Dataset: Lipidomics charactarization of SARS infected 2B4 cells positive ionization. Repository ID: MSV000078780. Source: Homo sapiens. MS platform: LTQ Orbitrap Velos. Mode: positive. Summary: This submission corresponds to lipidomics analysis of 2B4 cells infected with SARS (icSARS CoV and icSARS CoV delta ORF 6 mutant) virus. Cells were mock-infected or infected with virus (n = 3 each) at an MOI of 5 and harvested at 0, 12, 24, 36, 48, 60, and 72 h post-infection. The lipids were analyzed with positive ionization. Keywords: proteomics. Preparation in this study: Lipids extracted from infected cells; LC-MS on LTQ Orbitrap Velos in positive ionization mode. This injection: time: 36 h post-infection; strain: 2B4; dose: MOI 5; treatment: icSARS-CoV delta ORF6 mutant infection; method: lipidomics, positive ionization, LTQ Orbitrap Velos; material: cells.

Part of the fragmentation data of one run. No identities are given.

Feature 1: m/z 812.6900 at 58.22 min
"m/z","Intensity"
"184.0721","100"
"185.0756","6"
"207.9966","10"
"264.2669","12"
"265.2695","5"
"341.3004","4"
"650.6383","10"

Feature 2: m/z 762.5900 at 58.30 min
"m/z","Intensity"
"183.9998","100"
"185.0183","21"
"186.0069","8"
"577.5366","20"
"621.6649","5"

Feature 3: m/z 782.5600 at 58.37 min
"m/z","Intensity"
"184.0147","34"
"392.2814","6"
"420.2968","5"
"599.5327","18"
"602.6296","4"
"627.6340","3"
"641.6120","9"
"723.5325","100"
"724.5418","6"

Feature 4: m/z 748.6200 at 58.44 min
"m/z","Intensity"
"184.0183","100"
"185.0095","8"
"364.2682","41"
"385.2495","14"
"390.2953","3"
"607.5759","16"
"730.5393","8"

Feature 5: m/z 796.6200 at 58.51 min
"m/z","Intensity"
"184.0150","100"
"184.9785","6"
"264.2158","14"
"265.2141","10"
"292.2948","5"
"293.3157","4"
"459.2310","13"
"523.4991","12"
"537.5749","4"
"551.4649","5"
"603.6224","3"
"614.6422","6"
"615.6527","36"
"616.6358","35"
"617.6573","8"
"618.6691","5"
"633.7255","12"
"634.7003","13"
"655.5938","62"
"673.6375","3"
"737.5659","70"
"738.6655","8"
"753.6106","4"
"763.5845","4"
"778.5466","4"
"779.6537","6"
"796.6291","22"

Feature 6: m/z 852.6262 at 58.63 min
"m/z","Intensity"
"184.0079","4"
"711.6431","100"
"712.4501","4"

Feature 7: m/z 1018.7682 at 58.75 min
"m/z","Intensity"
"243.2538","17"
"325.2473","22"
"372.0265","16"
"393.4267","16"
"411.4094","25"
"467.4495","29"
"525.4973","17"
"529.0267","11"
"585.6056","15"
"639.6094","15"
"657.7408","17"
"676.7990","45"
"695.4003","13"
"709.4512","16"
"740.5788","12"
"759.7509","12"
"762.6025","18"
"768.6264","27"
"782.6016","11"
"794.5919","16"
"800.7531","11"
"807.6697","10"
"838.8848","37"
"855.4692","24"
"866.7700","18"
"882.7283","80"
"896.9763","12"
"904.7490","13"
"928.7831","10"
"933.6445","70"
"936.8633","21"
"950.4371","12"
"974.7491","15"
"981.7541","25"
"1000.7801","100"
"1001.5540","31"

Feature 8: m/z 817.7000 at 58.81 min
"m/z","Intensity"
"184.0457","100"
"185.0288","24"
"186.0146","6"
"798.7707","7"
"799.7596","24"

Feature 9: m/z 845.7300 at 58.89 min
"m/z","Intensity"
"184.0024","100"
"185.0114","22"
"185.9888","4"
"660.6071","11"
"683.6965","4"
"786.6747","4"
"787.5445","4"
"826.9883","3"
"827.7401","11"

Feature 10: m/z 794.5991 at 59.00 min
"m/z","Intensity"
"184.0078","100"
"184.8926","4"
"264.2132","24"
"521.4670","3"
"523.4931","6"
"549.4766","4"
"614.6356","53"
"616.6569","6"
"632.6730","19"
"653.5657","76"
"735.5527","28"
"751.6389","3"
"776.4755","4"
"777.6012","3"

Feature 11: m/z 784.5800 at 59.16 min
"m/z","Intensity"
"184.0237","100"
"184.9253","6"
"390.2681","11"
"392.2891","18"
"393.3443","9"
"395.3259","3"
"446.3464","12"
"448.3571","4"
"599.5511","5"
"601.6238","6"
"643.6515","7"
"724.5603","12"
"725.5300","44"
"766.6559","10"

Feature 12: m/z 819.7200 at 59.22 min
"m/z","Intensity"
"183.9989","100"
"184.9911","23"
"185.9865","6"
"800.7393","8"
"801.7222","10"

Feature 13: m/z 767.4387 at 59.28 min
"m/z","Intensity"
"184.0019","41"
"184.9659","4"
"339.9832","12"
"375.3476","28"
"393.3760","83"
"620.6902","3"
"625.5654","8"
"626.5537","100"
"627.8312","5"
"642.7250","6"
"643.6218","4"
"707.5061","16"
"708.5590","15"
"711.6287","5"
"749.5295","8"
"750.4149","31"

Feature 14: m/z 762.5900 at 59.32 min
"m/z","Intensity"
"184.0244","100"
"185.0094","22"
"186.0272","9"
"577.5493","20"

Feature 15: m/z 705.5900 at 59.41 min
"m/z","Intensity"
"184.0108","100"
"184.9198","5"
"579.3937","15"
"687.6138","9"

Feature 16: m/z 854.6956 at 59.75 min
"m/z","Intensity"
"184.0047","57"
"655.5792","5"
"692.7335","3"
"713.6628","100"
"794.6066","5"
"795.6013","7"
"796.6061","15"

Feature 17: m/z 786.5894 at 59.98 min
"m/z","Intensity"
"184.0392","85"
"339.2657","8"
"364.2569","5"
"367.2726","3"
"392.2880","100"
"395.3511","35"
"420.3182","13"
"448.3663","42"
"474.3916","8"
"768.6497","22"

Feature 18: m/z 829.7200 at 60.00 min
"m/z","Intensity"
"184.0107","100"
"185.0082","4"
"688.6790","24"
"811.7214","19"

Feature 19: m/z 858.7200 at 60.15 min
"m/z","Intensity"
"184.0110","98"
"185.0718","17"
"186.0646","5"
"282.9519","28"
"474.4604","17"
"498.4352","4"
"577.6029","12"
"599.6393","15"
"601.7144","4"
"617.6088","5"
"651.5842","4"
"673.6008","17"
"674.5928","6"
"675.7111","3"
"677.7895","4"
"678.6531","7"
"696.7831","15"
"715.7852","7"
"716.7752","8"
"717.7046","100"
"718.7477","4"
"735.5933","3"
"771.5809","10"
"772.5565","5"
"793.7441","4"
"799.4706","24"
"800.6400","7"
"815.6131","43"
"816.5967","18"
"839.9255","3"
"840.7648","81"
"841.6805","10"

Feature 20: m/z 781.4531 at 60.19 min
"m/z","Intensity"
"339.9822","14"
"389.4140","41"
"407.3907","100"
"656.6650","13"
"657.6765","8"
"764.2819","30"

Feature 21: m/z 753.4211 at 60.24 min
"m/z","Intensity"
"339.9633","13"
"361.2743","46"
"362.2474","31"
"364.2457","17"
"365.2172","9"
"379.3519","65"
"389.3093","8"
"390.2690","10"
"391.3177","4"
"392.2859","100"
"393.2586","91"
"612.6301","15"
"628.6168","3"
"629.6818","4"
"694.6026","4"
"697.6673","4"
"709.5327","6"
"710.5056","8"
"734.8974","5"
"735.6147","39"
"736.4885","24"

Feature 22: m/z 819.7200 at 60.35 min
"m/z","Intensity"
"184.0226","100"
"185.0116","23"
"186.0026","6"
"695.6660","3"
"800.7477","6"
"801.7620","11"

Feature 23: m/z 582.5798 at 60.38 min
"m/z","Intensity"
"272.2448","3"
"298.2413","100"
"299.2307","12"
"311.2413","96"
"312.2296","12"
"564.4504","4"

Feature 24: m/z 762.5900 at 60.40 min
"m/z","Intensity"
"184.0144","100"
"185.0113","24"
"186.0333","10"
"577.5640","27"
"621.6011","7"
"762.5856","6"

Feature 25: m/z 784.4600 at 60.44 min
"m/z","Intensity"
"183.9959","98"
"184.9418","7"
"339.8265","6"
"340.8898","4"
"341.9351","14"
"342.8995","3"
"389.4161","8"
"390.3610","37"
"391.3840","11"
"392.3624","18"
"407.3635","30"
"408.3896","100"
"409.3874","27"
"410.3957","30"
"446.2740","5"
"599.4998","4"
"600.5424","15"
"601.5674","5"
"643.6028","4"
"723.5015","7"
"724.5013","91"
"725.5109","34"
"765.7136","4"
"766.6699","12"
"767.4315","36"

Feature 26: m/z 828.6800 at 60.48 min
"m/z","Intensity"
"184.0264","100"
"629.5606","22"
"643.6810","4"
"666.6940","60"
"687.6513","68"
"769.5047","6"
"810.7139","7"

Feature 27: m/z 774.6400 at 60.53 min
"m/z","Intensity"
"184.0113","100"
"385.2376","4"
"390.2715","13"
"633.5925","18"
"731.4969","9"

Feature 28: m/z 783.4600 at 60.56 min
"m/z","Intensity"
"184.0649","20"
"184.9462","3"
"340.0006","15"
"340.9823","8"
"342.0295","16"
"389.4147","36"
"390.4193","21"
"391.4321","30"
"407.4288","100"
"408.4325","58"
"409.4537","93"
"599.6021","9"
"600.5358","5"
"642.6935","4"
"723.5572","52"
"724.5559","38"
"765.3220","4"
"766.4158","63"

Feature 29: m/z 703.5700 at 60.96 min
"m/z","Intensity"
"184.0386","100"
"340.2555","3"
"364.2384","13"
"365.2437","11"
"685.5710","18"

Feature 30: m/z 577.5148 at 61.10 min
"m/z","Intensity"
"123.0787","6"
"135.0943","9"
"137.0672","4"
"149.0986","7"
"151.1033","7"
"163.1342","8"
"165.1736","7"
"191.1649","3"
"221.1297","5"
"237.2464","13"
"239.1636","59"
"247.1723","27"
"265.2101","100"
"266.3102","3"
"313.2713","6"
"321.2597","26"
"339.3634","3"
"503.5546","26"
"521.3619","5"
"559.4872","11"
"568.9662","12"

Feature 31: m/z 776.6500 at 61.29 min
"m/z","Intensity"
"184.0034","100"
"184.9452","7"
"385.2550","30"
"387.2825","8"
"390.2512","23"
"392.2693","78"
"392.9629","3"
"577.5300","14"
"591.5413","37"
"635.5809","11"
"733.5110","4"
"758.5820","17"

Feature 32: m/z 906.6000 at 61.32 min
"m/z","Intensity"
"184.0364","100"
"551.5466","4"
"594.6553","4"
"605.5222","5"
"606.4984","3"
"620.5992","4"
"646.5687","13"
"723.7058","3"
"765.7943","29"
"770.6859","10"
"821.6202","7"
"847.6729","14"
"889.8319","7"

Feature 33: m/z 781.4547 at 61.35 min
"m/z","Intensity"
"95.0851","12"
"97.1005","11"
"109.1003","12"
"111.1166","4"
"123.1159","8"
"146.9809","16"
"184.0721","100"
"185.0761","11"
"340.0017","17"
"383.7995","3"
"396.9982","4"
"598.4782","4"
"656.6277","10"
"657.6272","4"

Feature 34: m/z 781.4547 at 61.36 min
"m/z","Intensity"
"184.0017","8"
"339.9925","11"
"389.3746","41"
"390.3431","4"
"392.2626","11"
"393.3021","9"
"407.4056","100"
"420.3413","7"
"421.3386","6"
"598.5998","3"
"627.5469","4"
"640.6265","8"
"656.6779","21"
"657.6799","16"
"721.5671","15"
"722.5197","18"
"763.5989","10"
"764.4517","26"

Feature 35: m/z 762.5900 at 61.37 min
"m/z","Intensity"
"184.0036","100"
"184.9788","26"
"185.9966","10"
"577.5194","31"
"621.5970","16"
"762.5872","5"

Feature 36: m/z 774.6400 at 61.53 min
"m/z","Intensity"
"183.9946","100"
"184.9685","4"
"385.2900","5"
"390.2560","15"
"633.5850","16"
"731.5110","10"
"756.5305","4"
"774.6418","5"

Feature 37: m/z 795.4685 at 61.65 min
"m/z","Intensity"
"184.0309","100"
"185.0011","11"
"264.3110","7"
"339.9838","12"
"403.4155","33"
"421.4213","85"
"457.2815","5"
"459.2925","7"
"521.5173","3"
"523.5341","7"
"524.4890","8"
"614.6720","10"
"615.7567","6"
"627.6117","4"
"632.7349","5"
"648.8073","5"
"649.7208","3"
"653.6604","5"
"654.6066","51"
"670.6361","11"
"671.6830","8"
"735.5695","26"
"736.5886","16"
"777.7974","12"
"778.5314","18"

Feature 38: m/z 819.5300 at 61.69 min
"m/z","Intensity"
"183.9966","100"
"184.9781","18"
"321.9491","6"
"445.4629","30"
"463.4322","59"
"634.6378","9"
"673.6391","5"
"678.6582","7"
"695.6536","7"
"759.5259","6"
"800.7621","10"
"801.6790","8"
"802.4967","10"

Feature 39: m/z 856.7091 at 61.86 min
"m/z","Intensity"
"184.0069","100"
"592.4980","3"
"601.5319","4"
"715.6769","17"
"769.5699","3"
"796.6232","5"
"797.5812","3"

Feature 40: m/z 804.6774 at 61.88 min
"m/z","Intensity"
"184.0133","100"
"184.9766","5"
"420.3095","6"
"533.5778","3"
"605.5716","53"
"619.6160","7"
"621.5794","3"
"663.6558","20"
"745.5737","13"
"746.5771","3"
"786.7189","3"
"804.6815","4"
